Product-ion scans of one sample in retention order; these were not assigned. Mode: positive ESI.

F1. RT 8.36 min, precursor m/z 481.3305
234.1167,0.074 / 280.0779,0.101 / 307.2553,0.080 / 421.3364,0.074 / 463.3177,0.557 / 464.3278,0.158 / 478.3329,0.107 / 479.3031,0.095 / 479.3573,0.231 / 481.3250,1.000

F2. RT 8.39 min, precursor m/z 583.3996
232.1284,0.018 / 419.3396,0.025 / 421.2505,0.025 / 421.3484,0.026 / 437.3423,1.000 / 438.3450,0.344 / 438.4143,0.020 / 439.3478,0.110 / 581.3087,0.020 / 581.4097,0.036

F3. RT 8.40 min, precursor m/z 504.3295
216.0961,0.200 / 236.1280,0.545 / 237.1393,0.208 / 254.1389,0.682 / 350.2522,0.175 / 444.3058,1.000 / 445.3102,0.347 / 501.3504,0.926 / 502.3636,0.594 / 504.3356,0.720

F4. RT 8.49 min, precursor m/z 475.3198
177.0893,0.021 / 229.1181,0.024 / 254.1691,0.016 / 275.2748,0.019 / 363.2266,0.025 / 413.3252,0.017 / 447.3189,0.021 / 456.3440,0.016 / 473.3011,0.015 / 475.3174,1.000

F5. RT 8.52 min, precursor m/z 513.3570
232.1802,0.426 / 273.2194,1.000 / 274.2166,0.192 / 424.3737,0.351 / 469.3712,0.365 / 470.3721,0.391 / 477.3284,0.266 / 478.3367,0.214 / 495.3424,0.401 / 513.3610,0.711

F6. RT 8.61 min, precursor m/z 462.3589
179.1449,0.503 / 191.1062,0.579 / 199.1454,0.400 / 201.1660,0.542 / 203.1070,0.469 / 227.0239,0.355 / 229.1174,0.359 / 278.1369,1.000 / 413.3528,0.404 / 425.3412,0.811

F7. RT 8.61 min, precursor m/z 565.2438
255.1243,0.086 / 452.2176,0.141 / 477.2617,0.086 / 503.2422,0.454 / 504.2481,0.132 / 521.2527,0.333 / 522.2565,0.186 / 537.2467,0.183 / 563.2545,0.119 / 565.2466,1.000

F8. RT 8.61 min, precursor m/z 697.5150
225.1196,0.133 / 421.3463,0.117 / 423.3627,1.000 / 424.3628,0.287 / 425.3692,0.126 / 437.3413,0.167 / 581.4504,0.400 / 582.4573,0.186 / 647.4849,0.157 / 695.4477,0.272

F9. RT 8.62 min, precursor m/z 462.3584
169.0682,0.598 / 236.1696,0.631 / 259.2480,0.564 / 313.1895,0.598 / 340.3067,0.576 / 385.2708,0.642 / 400.3362,0.564 / 403.3576,0.894 / 427.3503,1.000 / 446.3705,0.771

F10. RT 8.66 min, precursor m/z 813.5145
184.0738,0.903 / 349.2143,0.078 / 515.2145,0.104 / 519.2986,0.075 / 535.2908,0.099 / 784.4849,0.063 / 810.5441,0.083 / 811.4983,0.069 / 811.5562,0.090 / 813.5175,1.000

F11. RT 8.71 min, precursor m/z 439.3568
173.1301,0.405 / 189.1641,0.385 / 201.1276,0.298 / 203.1775,0.544 / 267.2108,0.545 / 287.2371,0.475 / 324.2826,0.384 / 327.2683,0.669 / 405.3398,0.425 / 439.3540,1.000

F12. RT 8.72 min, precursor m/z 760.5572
184.0732,1.000 / 185.0774,0.121 / 272.2564,0.261 / 273.2180,0.078 / 290.2466,0.171 / 292.2641,0.067 / 308.2584,0.137 / 597.4875,0.177 / 598.4902,0.225 / 599.4932,0.085

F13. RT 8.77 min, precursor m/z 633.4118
255.2125,0.061 / 317.2082,0.085 / 412.3275,0.059 / 421.3444,0.068 / 439.3547,0.070 / 459.3236,0.240 / 460.3248,0.091 / 631.4146,0.155 / 631.4871,0.099 / 633.4077,1.000

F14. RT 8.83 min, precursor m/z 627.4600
219.1748,0.134 / 421.3466,0.383 / 422.3398,0.137 / 423.3601,1.000 / 424.3563,0.180 / 437.3384,0.362 / 439.3519,0.263 / 440.3651,0.246 / 453.3391,0.216 / 625.4391,0.158

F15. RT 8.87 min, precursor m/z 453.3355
171.1198,0.087 / 185.1323,0.078 / 189.1572,0.066 / 245.1543,0.062 / 309.2557,0.107 / 322.2648,0.074 / 324.2825,0.213 / 340.2768,0.086 / 435.3300,0.109 / 453.3327,1.000

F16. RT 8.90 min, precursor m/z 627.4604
189.1664,0.089 / 406.3530,0.066 / 421.3508,0.131 / 423.3611,1.000 / 424.3654,0.373 / 425.3652,0.079 / 437.3445,0.170 / 439.3572,0.873 / 440.3597,0.315 / 625.4198,0.164

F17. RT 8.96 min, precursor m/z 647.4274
185.1295,0.017 / 225.0760,0.017 / 439.3506,0.019 / 456.3592,0.020 / 459.3246,0.182 / 460.3254,0.065 / 461.3302,0.014 / 645.4078,0.030 / 645.4578,0.024 / 647.4276,1.000

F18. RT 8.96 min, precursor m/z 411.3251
185.1296,0.391 / 222.1386,0.329 / 225.1605,0.317 / 239.1892,0.271 / 253.1567,0.264 / 255.2122,0.451 / 265.1933,0.264 / 375.3006,0.264 / 393.3094,0.276 / 411.3211,1.000

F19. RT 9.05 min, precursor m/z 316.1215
196.0846,0.065 / 197.0811,0.118 / 217.0331,0.099 / 231.0444,0.089 / 233.0561,0.063 / 260.0583,1.000 / 261.0613,0.326 / 262.0531,0.327 / 302.0824,0.089 / 316.1186,0.795

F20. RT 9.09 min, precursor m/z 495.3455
177.1302,0.015 / 209.0215,0.014 / 211.0649,0.016 / 245.1085,0.015 / 245.1429,0.014 / 448.3763,0.018 / 463.3445,0.017 / 477.3318,0.107 / 493.3668,0.021 / 495.3446,1.000

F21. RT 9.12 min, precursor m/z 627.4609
175.1475,0.066 / 355.0684,0.049 / 403.3372,0.103 / 421.3460,1.000 / 422.3477,0.281 / 423.3601,0.254 / 424.3637,0.079 / 437.3436,0.057 / 439.3559,0.139 / 440.3625,0.048

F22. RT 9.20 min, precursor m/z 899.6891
358.1935,0.253 / 439.3608,0.855 / 440.3559,0.258 / 457.3268,0.300 / 458.3297,0.321 / 461.3400,1.000 / 462.3385,0.852 / 479.3498,0.971 / 480.3578,0.352 / 897.6419,0.375

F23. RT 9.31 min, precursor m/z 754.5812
184.0744,0.338 / 245.2254,0.350 / 257.2259,0.767 / 274.2512,1.000 / 275.2376,0.724 / 276.2402,0.162 / 292.2639,0.355 / 437.3405,0.201 / 556.5084,0.387 / 574.5238,0.204

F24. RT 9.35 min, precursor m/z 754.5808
184.0732,0.721 / 257.2254,0.991 / 274.2575,1.000 / 275.2377,0.756 / 423.3645,0.719 / 437.3327,0.391 / 556.5056,0.664 / 574.5215,0.475 / 613.5098,0.382 / 711.9575,0.398

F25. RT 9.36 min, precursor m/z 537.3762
175.1123,0.061 / 191.0694,0.061 / 218.0677,0.065 / 225.1069,0.111 / 227.0194,0.060 / 289.2828,0.059 / 495.3713,0.065 / 535.4155,0.073 / 535.4973,0.066 / 537.3738,1.000

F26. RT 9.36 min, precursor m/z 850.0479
413.2704,0.069 / 423.3620,0.042 / 479.3474,0.134 / 481.3645,0.034 / 670.5878,0.034 / 675.9839,0.046 / 808.0028,1.000 / 809.0093,0.156 / 847.5310,0.040 / 848.5264,0.033

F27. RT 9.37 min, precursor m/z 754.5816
184.0722,0.838 / 257.2237,0.393 / 274.2525,0.633 / 275.2393,0.480 / 292.2602,0.545 / 423.3612,1.000 / 424.3657,0.470 / 437.3417,0.438 / 563.4986,0.366 / 752.5071,0.408

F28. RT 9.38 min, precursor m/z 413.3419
174.1426,0.193 / 177.0961,0.150 / 199.1537,0.177 / 227.1518,0.237 / 242.2067,0.153 / 261.2588,0.151 / 325.2814,0.156 / 367.2579,0.220 / 395.3526,0.292 / 413.3365,1.000

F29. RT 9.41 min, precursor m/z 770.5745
184.0725,1.000 / 243.2112,0.291 / 273.2186,0.281 / 290.2493,0.556 / 300.2870,0.285 / 423.3630,0.292 / 437.3382,0.327 / 438.3492,0.276 / 613.5145,0.917 / 614.5216,0.345

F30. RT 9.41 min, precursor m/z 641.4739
285.2206,0.051 / 379.3326,0.044 / 405.3471,0.085 / 421.3505,0.121 / 422.3480,0.046 / 423.3610,1.000 / 424.3665,0.310 / 437.3387,0.060 / 439.3580,0.081 / 639.4404,0.047

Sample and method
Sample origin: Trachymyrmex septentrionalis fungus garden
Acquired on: maXis
Material: fungus garden
Method: C18 reversed phase, ESI, maXis Q-TOF
Extract: dichloromethane/methanol
Dataset: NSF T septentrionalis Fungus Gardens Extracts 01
